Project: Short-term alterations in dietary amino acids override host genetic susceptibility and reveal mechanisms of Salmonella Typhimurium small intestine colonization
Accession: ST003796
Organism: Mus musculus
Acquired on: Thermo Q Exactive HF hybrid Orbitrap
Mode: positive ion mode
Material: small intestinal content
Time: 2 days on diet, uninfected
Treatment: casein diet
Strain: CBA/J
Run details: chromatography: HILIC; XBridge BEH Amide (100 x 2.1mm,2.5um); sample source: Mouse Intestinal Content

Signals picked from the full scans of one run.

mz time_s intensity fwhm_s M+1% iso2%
515.2129 478 1.8e7 4 18 4
133.0607 478 9.5e6 2 - -
133.0607 479 2.2e7 2 - -
280.0919 479 4.2e6 6 9 -
104.1070 479 5.0e6 1 6 -
130.0499 480 4.1e6 7 - -
294.1812 481 7.3e6 6 17 -
133.0607 482 3.9e7 3 5 -
322.1872 483 7.4e6 5 16 -
260.1968 483 1.3e7 5 13 -
361.1828 484 1.2e7 4 14 -
359.2651 484 4.4e6 7 19 -
269.1608 486 5.0e6 5 14 -
398.2398 486 8.5e6 6 40 -
795.4719 486 4.7e6 5 41 10
176.1030 488 5.2e6 2 - -
230.1136 488 4.9e6 5 10 -
288.2030 489 1.9e7 5 13 -
176.1031 489 6.7e6 1 8 -
437.2507 490 1.7e7 8 22 -
255.1452 492 1.5e7 6 12 1
260.1969 492 5.7e6 6 13 -
274.2125 494 8.5e6 5 14 -
331.2339 495 1.3e7 5 15 1
216.0633 495 6.4e6 2 - -
294.1813 495 1.2e7 5 15 1
219.0977 496 5.3e6 5 9 -
216.0633 496 9.4e6 2 5 1
359.2400 497 7.6e6 5 15 -
216.0633 497 9.0e6 2 - -
269.1608 497 5.3e6 5 13 -
612.8566 498 1.2e7 5 64 -
317.2184 498 6.5e6 5 14 -
345.2245 498 4.7e6 5 14 -
288.2030 500 2.8e7 5 13 1
732.3378 501 1.2e7 5 77 -
260.1969 501 1.6e7 5 14 1
188.1758 503 5.9e6 5 11 -
203.1504 504 1.2e7 5 9 -
218.1137 505 5.7e6 2 - -
360.1499 505 7.3e6 6 13 3
218.1137 505 6.6e6 3 9 -
134.0448 506 3.5e7 1 - -
248.1241 507 6.5e6 4 11 -
476.1610 507 4.9e6 5 18 5
361.2444 507 8.3e6 5 18 -
374.2396 507 5.4e6 5 18 -
331.2338 508 6.5e6 5 19 -
134.0448 508 5.1e7 5 5 1
88.0397 508 6.0e6 6 - -
204.0980 508 4.1e6 4 11 -
276.1190 509 4.1e6 4 10 -
345.2495 509 6.7e6 5 16 -
317.2183 509 5.9e6 8 16 -
417.2455 510 7.9e6 5 18 3
599.8562 510 6.6e7 5 67 -
400.2400 511 1.2e7 5 62 -
260.1968 512 2.4e7 5 14 1
375.2237 513 9.1e6 5 17 2
439.2243 514 1.1e7 6 43 -
877.4409 514 6.8e6 6 46 13
274.1873 516 7.7e6 4 11 -
798.3555 516 6.7e6 6 - -
408.2241 516 6.1e6 5 19 -
797.6872 517 7.1e6 6 135 -
234.1085 518 4.6e6 5 9 -
246.1813 520 9.5e6 1 - -
416.2615 521 4.5e6 5 17 -
246.1812 522 1.9e7 4 12 1
175.1442 522 1.3e7 1 - -
338.1821 522 5.7e6 5 15 -
412.2190 523 5.7e6 5 19 2
317.2183 524 7.5e6 5 15 -
175.1441 525 4.1e7 3 9 -
255.1450 526 1.2e7 2 - -
277.1030 526 1.8e7 5 11 2
255.1451 527 1.4e7 3 12 -
304.1502 528 4.3e6 5 13 -
274.1872 529 1.8e7 5 11 -
189.1597 530 3.4e7 5 10 -
527.7529 530 4.6e6 5 - -
388.2552 531 6.1e6 5 19 2
360.1498 531 5.3e6 5 14 3
374.2396 532 7.2e6 6 17 2
184.0734 534 2.4e7 7 - -
317.2182 534 6.5e6 5 16 -
184.0733 535 2.4e7 3 - -
663.3108 537 6.2e6 5 67 -
303.2025 537 5.0e6 5 - -
531.3135 537 5.8e6 5 25 4
184.0733 537 2.5e7 3 6 -
161.1285 537 4.8e6 5 8 -
476.2713 538 4.3e6 6 22 3
246.1811 540 1.7e7 3 12 -
488.7276 540 1.5e7 6 49 -
272.1716 542 1.2e7 8 12 -
375.2237 543 4.6e6 5 17 -
444.2815 543 4.1e6 9 22 3
347.2287 545 9.4e6 3 17 -
156.0768 545 4.5e7 1 - -
227.1138 545 2.2e7 3 10 1
175.1190 546 2.3e7 1 - -
418.2658 546 1.1e7 3 20 2
175.1189 546 1.4e8 1 - -
156.0768 546 7.7e7 1 - -
110.0712 547 1.1e7 5 6 -
157.0801 548 5.1e6 3 7 -
176.1160 549 8.4e6 2 - -
176.1222 549 3.8e7 4 3 1
176.1160 549 9.0e6 5 8 -
523.3421 549 6.7e6 5 - -
349.2303 550 3.8e7 5 - -
175.1189 550 5.7e8 7 - -
130.0975 551 6.6e6 4 - -
350.2336 551 4.8e6 5 7 -
110.0711 552 5.6e6 2 - -
175.1149 552 4.7e6 7 - -
347.1767 554 4.6e6 5 - -
156.0768 556 3.3e7 3 - -
276.1189 556 5.3e6 5 11 -
156.0768 556 3.3e7 3 - -
110.0712 556 4.6e6 7 - -
360.2238 558 4.7e6 5 18 -
147.1128 559 1.2e7 1 - -
329.1929 559 6.5e6 6 15 -
130.0863 559 5.1e6 1 - -
272.1715 560 1.4e7 9 - -
84.0812 560 1.1e7 1 - -
130.0862 561 1.2e8 2 - -
184.0733 561 9.0e6 13 - -
84.0812 561 3.3e7 1 - -
147.1127 562 3.0e8 2 - -
435.2396 562 8.8e6 5 44 -
501.3027 562 5.5e6 7 24 4
84.0812 563 4.1e7 1 7 -
147.1127 563 3.5e8 4 7 -
130.0862 563 1.6e8 6 7 1
84.0812 563 4.5e7 1 - -
257.1242 563 1.1e7 5 10 -
129.1021 563 7.9e6 4 - -
84.0812 564 4.0e7 3 - -
133.0971 567 5.4e6 2 - -
147.1127 567 1.1e8 1 - -
130.0862 567 6.5e7 2 - -
422.7569 567 5.1e6 5 - -
147.1128 568 6.9e7 2 - -
301.1869 568 1.1e7 5 13 -
116.0705 568 5.8e6 4 - -
133.0971 569 7.2e6 4 5 -
156.0768 569 6.4e6 3 - -
213.0982 569 6.5e6 4 9 -
345.2130 569 4.9e6 9 - -
156.0768 570 6.3e6 4 - -
227.1138 571 7.5e6 5 10 -
246.1560 572 3.1e7 5 10 -
218.1500 574 1.5e7 5 10 1
175.1190 574 4.6e6 2 - -
289.1870 577 5.6e6 5 14 -
218.1500 578 4.5e6 1 - -
333.2131 579 1.2e7 4 16 1
586.2891 579 9.7e6 5 63 -
218.1500 581 2.6e7 3 11 1
276.1666 583 2.2e7 5 11 -
284.1352 584 9.7e6 5 12 -
304.1614 586 1.7e7 8 12 -
243.1088 586 5.6e6 4 10 -
232.1404 587 3.0e7 5 9 -
358.2083 588 6.8e6 7 16 -
213.0982 588 8.4e6 5 10 -
319.1975 591 4.4e6 5 - -
347.1924 591 4.5e6 5 15 -
248.1605 592 1.1e7 9 11 -
303.1775 594 5.3e6 5 12 -
270.1196 594 4.4e6 5 11 -
204.1343 594 2.0e7 1 - -
276.1553 596 8.9e6 13 12 -
517.2748 596 4.2e6 6 53 -
204.1343 596 4.4e7 2 9 1
332.1926 597 8.9e6 5 14 2
243.1088 600 4.2e6 5 10 -
434.2245 600 1.7e7 37 19 3
262.1509 601 1.6e7 5 10 -
305.1818 602 5.8e6 7 12 -
289.1617 604 9.9e6 6 11 -
175.1190 605 7.9e6 1 7 -
388.2916 605 5.9e6 6 20 2
275.1712 606 1.3e7 8 12 -
234.1448 611 1.8e7 6 10 1
261.1557 612 2.7e7 7 11 1
332.1926 615 4.4e6 5 14 -
241.0310 616 1.6e7 6 7 9
406.2182 619 4.3e6 7 19 2
466.2142 627 2.9e7 7 18 3
151.0353 631 6.5e6 1 - -
110.0086 632 4.4e6 5 13 16
151.0353 632 7.7e6 2 5 14
309.1653 636 1.9e8 16 14 -
479.2898 639 6.4e6 5 14 -
472.2821 640 1.9e7 5 48 -
312.1776 644 1.7e7 6 12 1
